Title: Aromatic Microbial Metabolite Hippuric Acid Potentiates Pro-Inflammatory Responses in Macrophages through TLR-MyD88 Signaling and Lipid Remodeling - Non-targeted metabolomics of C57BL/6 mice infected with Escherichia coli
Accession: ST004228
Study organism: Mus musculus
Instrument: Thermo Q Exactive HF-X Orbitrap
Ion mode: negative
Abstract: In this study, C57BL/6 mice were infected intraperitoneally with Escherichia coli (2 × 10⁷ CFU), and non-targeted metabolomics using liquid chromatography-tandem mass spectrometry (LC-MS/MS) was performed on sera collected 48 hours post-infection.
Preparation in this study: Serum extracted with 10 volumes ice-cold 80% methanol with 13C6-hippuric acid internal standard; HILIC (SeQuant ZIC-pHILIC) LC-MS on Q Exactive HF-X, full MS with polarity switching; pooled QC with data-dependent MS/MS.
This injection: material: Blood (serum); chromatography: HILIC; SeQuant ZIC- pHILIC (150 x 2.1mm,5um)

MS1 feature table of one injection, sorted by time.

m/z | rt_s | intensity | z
347.2105 | 84 | 2.3e6 | 2
313.0787 | 84 | 1.3e6 | -
77.2715 | 84 | 7.3e5 | -
717.4113 | 84 | 7.1e5 | 1
149.0095 | 84 | 5.9e5 | -
711.4243 | 84 | 5.7e5 | 1
77.2722 | 84 | 4.7e5 | -
77.3837 | 84 | 2.0e5 | -
173.8611 | 84 | 1.7e5 | -
255.1606 | 84 | 1.5e5 | -
269.1760 | 84 | 1.2e5 | -
693.4132 | 84 | 1.2e5 | -
906.5178 | 84 | 1.2e5 | -
417.2399 | 84 | 1.2e5 | -
731.4059 | 84 | 9.2e4 | -
297.0473 | 85 | 6.8e5 | -
373.0455 | 85 | 6.7e5 | 1
213.1498 | 85 | 5.3e5 | -
224.0281 | 85 | 3.3e5 | -
447.0643 | 85 | 3.3e5 | 1
314.0780 | 85 | 1.9e5 | -
489.2614 | 85 | 1.8e5 | -
291.1968 | 85 | 1.7e5 | -
163.1235 | 85 | 1.7e5 | -
565.3502 | 85 | 1.6e5 | -
241.0724 | 85 | 1.6e5 | -
299.1865 | 85 | 1.4e5 | -
357.0142 | 85 | 1.3e5 | -
271.1918 | 85 | 1.3e5 | -
327.2543 | 85 | 1.2e5 | -
433.0123 | 85 | 1.2e5 | -
443.2477 | 85 | 1.2e5 | -
431.0317 | 85 | 1.1e5 | -
283.1553 | 85 | 1.1e5 | -
73.0295 | 86 | 3.3e6 | -
221.0821 | 86 | 1.1e6 | 1
419.2937 | 86 | 6.6e5 | 1
336.3275 | 86 | 5.9e5 | 1
449.3042 | 86 | 5.5e5 | 1
371.0661 | 86 | 2.9e5 | -
